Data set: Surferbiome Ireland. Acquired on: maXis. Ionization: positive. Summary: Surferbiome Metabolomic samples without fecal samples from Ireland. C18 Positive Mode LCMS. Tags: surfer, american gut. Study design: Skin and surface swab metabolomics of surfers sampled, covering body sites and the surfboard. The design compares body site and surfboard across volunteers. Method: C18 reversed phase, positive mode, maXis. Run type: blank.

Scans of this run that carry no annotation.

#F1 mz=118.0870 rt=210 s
ProductMz: 117.078,117.141,117.960,118.059,118.086
Rel. Int.: 14,13,15,14,100

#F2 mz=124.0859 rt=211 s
ProductMz: 106.945,107.074,124.088
Rel. Int.: 25,27,100

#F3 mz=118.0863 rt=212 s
ProductMz: 117.020,117.070,117.873,118.061,118.088,118.119
Rel. Int.: 18,13,10,10,100,10

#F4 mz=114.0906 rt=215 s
ProductMz: 95.026,104.015,114.089
Rel. Int.: 14,22,100

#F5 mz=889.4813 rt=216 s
ProductMz: 181.097,203.130,212.098,215.131,217.130,229.156,230.155,235.142,243.048,245.132,263.139,265.150,286.181,337.204,363.168,365.212,383.224,384.240,396.109,400.194,521.066,548.191,574.173,598.669,610.875,611.303,703.228,733.252,767.374,772.918,781.135,792.376,794.705,802.333,806.686,889.475
Rel. Int.: 26,30,25,23,24,100,26,38,22,30,34,23,26,24,34,26,99,24,29,29,21,21,21,26,24,25,24,26,35,25,25,38,22,21,27,50

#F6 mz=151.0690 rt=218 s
ProductMz: 107.089,116.008,123.958,151.071
Rel. Int.: 100,81,73,80

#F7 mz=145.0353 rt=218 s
ProductMz: 122.019,129.027,131.001
Rel. Int.: 69,100,74

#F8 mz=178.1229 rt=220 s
ProductMz: 109.104,112.991,119.048,136.096,148.807,164.063,178.126
Rel. Int.: 29,26,37,22,3,3,100

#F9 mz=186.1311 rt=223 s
ProductMz: 75.026,85.026,95.021,97.070,98.012,99.061,101.038,109.048,115.057,118.942,119.048,127.097,128.087,135.084,142.156,143.992,145.077,145.104,146.103,151.122,161.972,162.012,163.115,164.119,165.065,165.111,167.107,180.016,181.126,182.129,186.132
Rel. Int.: 9,9,9,6,4,8,8,7,7,7,11,12,7,7,5,8,4,26,8,5,6,10,100,19,9,5,8,6,61,10,48

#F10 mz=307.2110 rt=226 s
ProductMz: 89.058,115.074,121.019,123.044,137.006,149.093,153.005,154.000,155.018,157.071,166.971,171.012,171.950,173.080,174.154,186.110,223.119,224.240,239.111,240.113,261.149,267.116,273.880,283.965,289.198,289.283,290.277,305.093,307.211
Rel. Int.: 35,29,27,22,24,17,24,27,14,29,16,38,14,29,13,21,46,8,40,24,19,25,8,20,20,10,23,14,100

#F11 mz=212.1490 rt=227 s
ProductMz: 102.052,123.068,130.971,139.078,141.000,143.994,165.086,167.069,195.126,195.131,212.147
Rel. Int.: 47,54,5,46,51,100,37,43,49,71,24

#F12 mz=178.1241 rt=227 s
ProductMz: 118.081,119.055,137.057,144.979,150.019,167.954,178.126
Rel. Int.: 37,28,8,23,38,3,100

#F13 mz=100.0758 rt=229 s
ProductMz: 100.074,100.117
Rel. Int.: 100,9

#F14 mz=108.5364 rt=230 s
ProductMz: 87.476,96.003,98.512
Rel. Int.: 4,44,100

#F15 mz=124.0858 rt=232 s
ProductMz: 107.064,124.087
Rel. Int.: 34,100

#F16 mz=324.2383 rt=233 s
ProductMz: 82.023,97.992,101.060,115.079,115.114,117.083,121.013,144.178,147.952,153.002,155.020,162.066,177.075,202.103,205.106,208.986,213.955,223.116,229.131,239.117,241.143,245.104,251.147,263.038,263.135,265.180,268.130,303.058,307.215,308.222,317.968
Rel. Int.: 56,38,45,42,34,49,39,5,5,49,27,12,36,29,43,55,40,42,31,34,31,50,33,38,42,44,44,31,100,52,28

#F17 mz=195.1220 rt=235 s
ProductMz: 81.038,118.107,133.082,134.946,135.043,137.092,151.929,170.960,195.123
Rel. Int.: 76,78,73,97,100,75,98,51,60

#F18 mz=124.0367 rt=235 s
ProductMz: 78.033,83.109,98.053,101.124,124.038
Rel. Int.: 75,100,13,16,63

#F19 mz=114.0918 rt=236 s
ProductMz: 97.072,114.092
Rel. Int.: 25,100

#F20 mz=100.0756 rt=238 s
ProductMz: 88.046,100.075
Rel. Int.: 10,100

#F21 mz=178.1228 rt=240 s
ProductMz: 100.918,101.058,117.981,119.050,132.004,138.023,149.074,150.012,156.810,162.093,168.077,178.124
Rel. Int.: 4,77,50,44,44,36,29,34,26,30,49,100

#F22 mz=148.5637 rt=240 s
ProductMz: 104.052,130.008
Rel. Int.: 43,100

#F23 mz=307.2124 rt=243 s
ProductMz: 111.079,113.067,113.131,117.089,121.012,125.034,137.009,143.832,153.002,155.030,162.050,171.014,173.150,177.017,194.093,194.115,205.110,206.204,207.090,217.191,223.117,225.134,239.117,248.172,252.873,267.122,289.197,289.258,292.221,299.899,305.238,307.213
Rel. Int.: 33,19,27,29,32,31,47,7,87,28,25,54,19,28,22,12,21,22,13,26,57,24,46,29,25,14,21,8,16,12,12,100

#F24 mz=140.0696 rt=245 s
ProductMz: 82.026,98.919,140.069
Rel. Int.: 100,5,48

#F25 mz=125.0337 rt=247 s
ProductMz: 122.947
Rel. Int.: 100

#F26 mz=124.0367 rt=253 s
ProductMz: 83.029,97.003,100.032,106.073
Rel. Int.: 19,79,88,100

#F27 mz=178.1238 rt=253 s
ProductMz: 91.051,93.064,101.060,117.068,118.100,119.048,126.097,143.997,145.940,147.076,155.999,162.005,163.125,178.125
Rel. Int.: 51,97,88,81,96,80,75,67,91,48,93,75,68,100

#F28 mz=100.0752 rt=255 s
ProductMz: 97.031,100.077
Rel. Int.: 36,100

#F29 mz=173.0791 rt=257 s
ProductMz: 116.053,128.109,131.999,150.018,173.079
Rel. Int.: 31,23,30,30,100

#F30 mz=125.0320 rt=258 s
ProductMz: 84.958,102.976,104.005,107.056,125.032
Rel. Int.: 65,100,86,30,49

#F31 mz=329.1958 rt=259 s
ProductMz: 121.013,132.990,135.105,153.007,161.087,171.103,175.034,178.002,181.119,202.100,208.893,214.024,223.143,228.109,230.037,235.151,240.846,240.908,243.137,260.930,265.076,275.082,281.121,307.212,307.294,310.316,311.209,312.800,323.193,329.191
Rel. Int.: 67,41,35,56,47,69,75,52,51,45,41,6,40,7,51,32,13,40,45,45,47,36,40,100,24,31,68,6,45,94

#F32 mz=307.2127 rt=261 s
ProductMz: 101.059,121.014,121.034,123.011,123.086,139.012,148.025,153.003,155.025,162.899,171.016,172.007,173.156,175.932,178.026,202.092,203.119,207.099,215.177,221.099,223.123,223.740,224.132,225.068,239.122,241.118,256.954,261.316,264.992,266.817,266.992,271.199,288.191,291.043,294.700,307.211
Rel. Int.: 43,42,17,9,32,41,26,29,19,4,18,9,33,10,25,41,23,26,20,24,57,13,47,31,22,28,44,7,24,35,17,31,18,38,35,100

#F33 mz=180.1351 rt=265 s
ProductMz: 111.081,120.969,121.070,131.970,157.979,158.973
Rel. Int.: 81,96,98,52,100,87

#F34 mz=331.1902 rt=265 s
ProductMz: 124.100,132.100,137.013,149.061,149.178,153.005,164.925,182.940,202.123,203.105,204.104,206.996,209.129,214.100,220.092,223.114,226.218,229.122,232.938,271.123,276.244,306.803,307.205,309.207,311.164,311.701,315.044,325.215,331.192
Rel. Int.: 34,9,24,100,8,25,32,13,44,45,28,23,45,37,21,39,40,42,40,34,35,39,43,31,32,9,27,33,85

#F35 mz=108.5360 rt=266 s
ProductMz: 96.257,97.025,97.990,98.512,99.517
Rel. Int.: 5,27,56,100,50

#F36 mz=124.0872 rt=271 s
ProductMz: 97.066,107.060,119.870,124.089
Rel. Int.: 24,30,45,100

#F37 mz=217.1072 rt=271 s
ProductMz: 77.091,80.952,115.044,121.070,123.079,155.142,157.081,171.072,174.107,201.151,213.807,214.846,217.107
Rel. Int.: 32,40,40,34,21,24,30,18,40,43,3,9,100

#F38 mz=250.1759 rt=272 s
ProductMz: 100.990,117.091,133.966,136.070,167.102,168.062,211.011,237.131,250.177
Rel. Int.: 31,42,32,39,50,47,45,45,100

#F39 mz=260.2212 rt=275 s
ProductMz: 80.948,85.033,106.088,162.008,199.167,205.965,213.057,215.131,216.129,219.109,237.046,241.279,242.224,243.157,244.115,260.219
Rel. Int.: 24,6,100,22,24,16,25,24,35,23,8,23,16,4,20,64

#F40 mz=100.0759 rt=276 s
ProductMz: 82.505,100.077
Rel. Int.: 54,100
